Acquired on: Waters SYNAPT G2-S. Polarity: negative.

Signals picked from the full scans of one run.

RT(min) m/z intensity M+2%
3.75 658.168 3.9e3 -
3.75 303.989 2.3e3 -
3.75 258.990 2.0e3 -
3.75 879.203 1.4e3 26
3.75 462.047 1.1e3 -
3.75 306.992 1.0e3 -
3.75 232.975 9.4e2 -
3.75 477.099 8.4e2 -
3.75 493.165 7.8e2 -
3.75 463.053 7.4e2 -
3.75 421.157 5.5e2 -
3.75 282.133 5.1e2 -
3.75 489.096 4.5e2 -
3.75 598.118 4.4e2 -
3.75 362.160 4.2e2 -
3.75 214.965 4.1e2 -
3.75 527.049 4.0e2 -
3.75 499.211 3.7e2 -
3.75 369.116 3.1e2 -
3.75 385.146 3.1e2 -
3.76 409.136 3.5e3 -
3.76 674.140 3.3e3 -
3.76 336.145 1.9e3 -
3.76 307.131 1.5e3 -
3.76 616.265 1.2e3 -
3.76 405.172 1.1e3 -
3.76 594.282 1.0e3 -
3.76 895.180 8.5e2 -
3.76 469.069 7.2e2 -
3.76 153.019 6.4e2 -
3.76 461.102 5.5e2 -
3.76 287.054 5.3e2 -
3.76 179.071 5.0e2 -
3.76 473.066 4.7e2 -
3.76 625.134 4.4e2 -
3.76 429.171 4.4e2 -
3.76 837.300 4.2e2 -
3.76 189.128 4.1e2 -
3.76 266.104 3.8e2 -
3.76 395.133 3.5e2 -
3.76 360.145 2.7e2 -
3.76 244.153 2.7e2 -
3.76 287.021 2.5e2 -
3.78 379.209 4.7e3 -
3.78 383.167 4.4e3 -
3.78 271.060 3.6e3 -
3.78 193.034 3.2e3 -
3.78 547.138 2.8e3 -
3.78 645.169 2.5e3 -
3.78 253.117 1.9e3 -
3.78 271.117 1.2e3 -
3.78 107.050 6.1e2 -
3.78 227.127 6.0e2 -
3.78 425.178 3.2e2 -
3.80 801.285 2.6e3 -
3.80 713.246 2.5e3 -
3.80 660.139 1.5e3 -
3.80 887.188 1.5e3 -
3.80 658.148 1.2e3 -
3.80 965.255 9.1e2 -
3.80 425.139 8.6e2 -
3.80 303.133 5.5e2 -
3.80 889.192 4.6e2 -
3.80 417.523 3.0e2 -
3.80 568.102 2.9e2 -
3.80 241.108 2.4e2 -
3.81 123.045 2.5e3 -
3.81 874.191 1.8e3 -
3.81 447.150 6.9e2 -
3.81 135.044 6.3e2 -
3.81 1060.284 4.9e2 -
3.81 103.003 4.1e2 -
3.83 241.085 4.2e3 -
3.83 242.138 3.6e3 -
3.83 636.166 3.0e3 11
3.83 485.100 2.9e3 -
3.83 807.332 2.1e3 -
3.83 517.038 1.8e3 -
3.83 399.104 1.3e3 -
3.83 121.029 1.0e3 -
3.83 455.069 6.5e2 -
3.83 418.003 4.4e2 -
3.83 220.096 4.1e2 -
3.83 356.115 3.2e2 -
3.85 739.269 1.8e3 -
3.85 501.065 1.1e3 -
3.85 243.122 6.3e2 -
3.85 303.214 5.9e2 -
3.85 819.294 4.2e2 -
3.85 364.993 4.0e2 -
3.85 543.035 3.3e2 -
3.88 245.137 2.7e3 -
3.88 387.198 2.3e3 -
3.88 447.124 1.7e3 -
3.88 346.129 6.8e2 -
3.89 256.153 4.4e3 -
3.89 186.112 3.9e3 -
3.89 401.176 3.9e3 -
3.89 193.034 3.0e3 -
3.89 287.147 1.2e3 -
